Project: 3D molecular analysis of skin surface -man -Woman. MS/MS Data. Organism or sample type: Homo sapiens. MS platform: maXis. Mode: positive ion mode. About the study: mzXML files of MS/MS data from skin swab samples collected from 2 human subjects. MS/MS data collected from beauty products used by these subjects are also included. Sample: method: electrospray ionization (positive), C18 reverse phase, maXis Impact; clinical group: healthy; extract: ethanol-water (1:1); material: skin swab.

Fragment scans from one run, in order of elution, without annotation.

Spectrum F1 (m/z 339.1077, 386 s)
Mass  abundance [%]
301.1387  100
105.0622  62
205.1163  62
233.1059  61
337.1560  61
145.1033  60
299.2232  54
312.2990  54
279.1487  51
301.2126  51
313.2070  51
291.9123  47
142.0395  46
337.1003  44
257.2501  43
111.1191  40
337.1998  40
302.1701  38
307.8034  38
129.0034  36
249.1599  31
260.1370  28

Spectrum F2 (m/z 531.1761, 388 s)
Mass  abundance [%]
529.3177  100
469.7160  70
169.1024  55
202.9560  54
372.2935  53
523.3057  53
493.3340  52
353.2642  51
387.3168  51
427.3064  50
529.1534  49
301.1410  48
389.2735  48
527.9547  48
444.1490  46
161.0923  45
177.0923  45
506.1008  45
316.1935  43
371.1540  43
234.1523  42
267.1159  42

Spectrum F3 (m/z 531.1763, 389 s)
Mass  abundance [%]
412.8392  100
303.3160  92
528.3614  86
383.2698  85
394.7182  85
517.3000  69
528.8006  69
449.3718  68
207.1361  64
529.3315  64
364.2661  63
445.2440  63
438.3384  61
451.3566  61
529.4218  61
322.9594  59
312.9885  58
318.2703  58
483.2988  58
510.1421  58
257.2435  56
413.3124  54

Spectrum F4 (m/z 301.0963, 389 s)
Mass  abundance [%]
258.2533  100
243.1312  94
195.1763  87
245.0806  83
285.2795  79
257.2499  75
259.2518  75
133.0853  70
287.9646  62
217.0613  51

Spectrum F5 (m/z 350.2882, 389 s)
Mass  abundance [%]
177.8876  100
279.1917  74
303.2952  65
333.3083  64
290.9371  62
336.6883  62
160.1289  59
331.1899  58
332.3281  58
321.3129  43
333.1666  36
348.1548  33
323.3529  28
122.0195  16
167.8419  16

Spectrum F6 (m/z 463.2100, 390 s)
Mass  abundance [%]
95.8833  100
179.9664  93
461.2841  93
219.8879  87
240.1923  85
461.0830  84
285.0375  79
154.0979  77
285.0979  72
353.3012  72
285.9789  71
300.1565  71
394.9514  71
460.7875  67
177.1319  66
200.1111  66
365.1438  66
256.8414  64
371.1497  64
424.3651  62
343.2190  61
379.9266  57

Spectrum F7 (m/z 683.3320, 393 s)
Mass  abundance [%]
419.2172  100
237.8788  76
681.6539  73
619.3008  72
435.2342  71
331.1659  66
423.3166  63
375.2172  61
598.3182  60
214.1250  59
597.3748  58
681.2929  56
229.1579  54
453.2665  54
142.0611  53
199.0963  53
545.9609  52
265.1760  51
349.2102  51
185.0821  50
493.2896  50
635.8915  48

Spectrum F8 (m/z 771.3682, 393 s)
Mass  abundance [%]
768.4642  100
707.3697  85
419.2241  80
767.4806  79
493.3162  60
761.6444  58
347.9396  56
260.1659  52
190.1248  50
598.1115  47
506.7948  46
685.3718  45
331.2010  44
399.1827  44
273.1337  43
135.0137  42
214.1192  42
277.0945  42
663.3447  42
665.6787  42
463.2346  41
201.1288  40

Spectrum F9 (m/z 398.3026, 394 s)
Mass  abundance [%]
311.2905  100
304.1971  98
350.9304  90
309.2782  89
135.1271  77
296.2942  77
374.9166  77
149.0951  73
356.1988  71
129.0576  66
281.2506  61
247.9269  60
310.2891  60
151.0624  55
333.9445  55
346.1231  53
247.1192  50
271.1672  50
278.8130  50
143.9550  48
381.2041  48
396.2341  48

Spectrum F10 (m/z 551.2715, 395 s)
Mass  abundance [%]
466.2528  100
435.7757  75
528.0184  74
142.0631  70
277.2202  70
155.0802  66
464.7561  64
549.3602  63
216.0949  62
464.9234  62
128.0468  59
431.1520  58
112.0502  56
356.9727  56
193.1245  55
365.1401  55
476.0900  53
465.2450  52
315.1927  51
467.2519  49
511.2259  49
379.1165  48

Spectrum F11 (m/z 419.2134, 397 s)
Mass  abundance [%]
382.1799  100
95.0629  83
341.0844  78
229.1488  75
292.7152  75
380.2381  73
285.2620  72
266.3001  70
284.2554  70
254.9698  69
283.2599  67
331.1756  64
325.2667  63
136.8465  59
297.2849  59
375.2211  58
417.1283  55
352.1878  53
416.3718  53
345.0096  52
293.1409  50
333.1703  47

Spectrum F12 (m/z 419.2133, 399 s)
Mass  abundance [%]
416.3742  100
417.3735  94
312.2892  54
273.1861  36
341.2973  32
411.8128  32
293.1407  32
306.9624  32
283.1559  30
257.1733  29
284.2736  29
283.1257  29
416.1126  29
321.1951  27
334.1661  27
376.8763  27
396.2457  26
207.1503  25
266.2545  25
327.2830  25
401.1808  25
417.2703  25

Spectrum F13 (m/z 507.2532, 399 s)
Mass  abundance [%]
309.2818  100
286.2247  89
91.0588  88
209.2262  80
293.1986  78
250.1785  77
468.2977  77
504.3514  77
392.9410  73
144.0433  72
125.0962  70
488.3560  69
438.3466  67
309.1873  63
135.0067  61
285.8646  61
452.3347  59
287.9274  58
193.1604  56
424.9269  56
433.7590  56
296.1432  55

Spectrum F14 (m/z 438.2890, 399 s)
Mass  abundance [%]
132.1023  100
183.1141  54
245.1553  50
294.2218  49
381.2971  43
412.2005  42
175.1143  40
142.9420  39
436.2701  39
300.3496  39
114.0985  38
147.1213  38
217.0789  38
382.1214  38
110.9534  36
309.2783  36
378.3419  35
340.2614  34
435.2731  33
357.2886  32
353.0208  31
378.9808  31

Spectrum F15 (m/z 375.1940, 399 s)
Mass  abundance [%]
373.3524  100
261.8697  49
315.1114  48
237.9186  45
342.2097  44
373.1614  40
320.3077  39
175.1117  38
364.1976  38
375.1900  38
365.9961  36
357.2171  35
79.0532  34
249.9236  34
334.9669  32
372.3354  30
132.0451  30
227.0479  29
227.0719  29
312.2882  28
331.2768  26
333.1556  26

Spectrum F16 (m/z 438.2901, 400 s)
Mass  abundance [%]
253.9791  100
132.1045  80
376.3201  77
216.1328  73
363.7874  73
361.1656  72
351.2174  70
223.1071  69
277.2498  69
279.1251  69
275.1597  67
133.0875  64
327.2469  62
436.1535  62
107.0539  61
114.0899  61
265.1451  61
253.2091  59
96.8894  58
419.3010  58
421.1081  56
397.1254  50

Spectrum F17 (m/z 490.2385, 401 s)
Mass  abundance [%]
488.3511  100
202.1288  74
209.1945  72
487.3200  72
487.5162  71
487.3611  70
327.2037  68
400.1928  68
111.0875  64
209.1513  64
487.2872  64
367.1199  61
424.3281  61
449.1152  58
158.9926  57
369.2811  55
359.2169  54
401.1567  51
317.1350  49
348.9533  49
190.0038  45
433.2285  45

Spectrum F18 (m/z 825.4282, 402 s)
Mass  abundance [%]
796.1702  100
624.4965  95
796.0523  95
596.9778  91
820.7773  91
230.1228  86
823.3848  84
321.2487  82
374.2271  82
685.5767  82
434.1157  80
456.0074  79
737.4227  79
658.2444  77
509.1898  75
735.9298  75
823.4473  75
761.3806  71
821.9008  71
302.1803  70
421.9746  70
571.3248  70

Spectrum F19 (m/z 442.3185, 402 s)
Mass  abundance [%]
309.2755  100
413.2518  81
385.2750  71
323.3172  68
326.7002  66
283.0890  59
419.7334  59
108.0942  57
338.2932  57
399.2899  56
426.3311  56
315.1468  49
310.2836  48
439.3598  48
377.1701  46
440.1986  46
423.3206  44
247.0128  42
273.2651  42
425.3128  42
302.2219  39
440.4408  38

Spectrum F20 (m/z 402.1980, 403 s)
Mass  abundance [%]
399.2802  100
307.1718  92
400.3685  92
291.0765  90
296.2954  90
308.9846  88
392.2711  88
347.1754  84
399.1072  84
351.1765  82
399.3086  82
215.0549  78
283.2629  73
364.2131  73
298.2945  71
284.2589  69
399.1935  69
400.3047  59
234.9294  57
310.2732  57
307.6917  55
338.9012  55

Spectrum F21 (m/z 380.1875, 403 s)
Mass  abundance [%]
238.0324  100
377.2051  95
223.1044  88
243.9791  81
277.1210  78
301.9384  75
199.1525  71
209.7593  71
341.2167  71
352.9688  71
377.7734  71
369.2128  66
341.1726  64
343.2046  59
348.2849  59
224.1161  58
268.3369  56
333.9482  49
356.2289  49
133.0877  47
298.2224  47
215.0724  46

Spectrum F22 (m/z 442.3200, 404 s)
Mass  abundance [%]
309.2750  100
212.9415  95
210.1081  92
111.0877  90
316.1794  77
215.1104  74
156.0731  73
351.6951  73
209.1171  71
440.3797  71
305.7192  69
425.3376  68
95.0843  60
439.2307  60
110.9451  58
291.2225  58
327.8884  58
385.2166  58
206.2464  56
237.9004  56
311.2765  53
351.2026  53

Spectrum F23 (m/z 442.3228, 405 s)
Mass  abundance [%]
309.2791  100
310.2852  54
159.1032  32
323.2815  30
384.9275  30
396.1627  29
338.3353  28
362.1272  28
423.3084  27
132.9958  26
219.1068  25
316.0660  25
153.0598  24
309.2155  24
405.3370  24
409.2607  23
385.1822  22
427.2892  22
439.3516  22
307.3287  22
217.1992  20
200.1112  19

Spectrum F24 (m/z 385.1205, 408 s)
Mass  abundance [%]
151.1725  100
355.7296  98
154.8078  90
383.3298  88
360.2285  83
348.1476  78
266.1054  72
311.3046  71
382.4096  67
368.2957  66
383.1794  64
136.9257  62
221.1381  60
382.3162  60
281.1606  59
326.1036  59
342.2169  59
383.2701  52
345.1909  50
297.2746  29
324.3128  28
349.1657  16

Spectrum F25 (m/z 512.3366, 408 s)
Mass  abundance [%]
495.3805  100
496.3973  77
397.1735  45
177.1124  36
280.1571  36
327.1879  35
170.1158  34
489.2220  34
259.1334  34
402.2701  34
507.2565  33
102.0752  30
446.8413  30
233.1850  29
425.1940  29
424.4721  27
423.8082  26
427.0713  26
471.2137  26
509.4236  26
314.9916  25
451.3537  23

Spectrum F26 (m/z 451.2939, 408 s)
Mass  abundance [%]
385.1726  100
177.1135  78
133.0892  75
283.1773  70
377.2244  53
408.3475  50
257.2525  49
111.1233  47
292.1299  47
449.3646  47
298.1777  46
307.9780  46
235.1613  45
449.2851  45
113.1018  41
431.3104  41
336.2541  39
341.2572  39
157.9507  38
169.2008  38
221.1457  36
277.9796  36

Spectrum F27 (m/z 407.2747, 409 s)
Mass  abundance [%]
169.1942  100
157.0691  65
133.0865  60
349.0057  60
360.3269  60
301.2708  57
347.3496  54
405.3170  52
405.2489  50
199.1216  45
286.2148  45
239.1533  40
240.1524  40
213.2232  39
341.2607  39
151.0966  38
403.4402  38
257.2660  34
92.0279  33
329.9057  33
365.1554  33
191.1441  32

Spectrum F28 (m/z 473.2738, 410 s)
Mass  abundance [%]
471.2947  100
270.0937  57
316.2007  51
407.7488  51
280.7671  49
236.8979  48
471.7627  47
175.1514  45
230.0928  45
377.3251  45
347.1660  43
105.0806  42
293.0594  41
470.3889  40
297.2439  39
349.1844  39
134.1090  38
280.1172  38
307.1616  38
425.2147  38
384.1786  37
383.2041  35

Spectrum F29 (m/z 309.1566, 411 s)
Mass  abundance [%]
246.8817  100
290.2014  95
164.0788  91
111.0835  86
296.0614  80
200.2578  79
307.1616  77
111.0437  70
200.1592  70
111.1234  64
197.1610  62
307.2836  52
221.1530  48
265.3076  43
231.2110  41
192.1718  20

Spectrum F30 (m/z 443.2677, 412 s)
Mass  abundance [%]
383.1801  100
421.7708  57
228.1440  53
385.1687  50
441.2039  50
273.0622  45
309.1981  43
310.2769  42
327.7589  42
429.1014  42
129.9908  40
441.1349  40
423.3293  39
278.2055  37
251.1240  36
347.1794  36
424.1837  36
153.0895  35
281.2475  34
293.1310  34
386.1392  33
441.2603  33
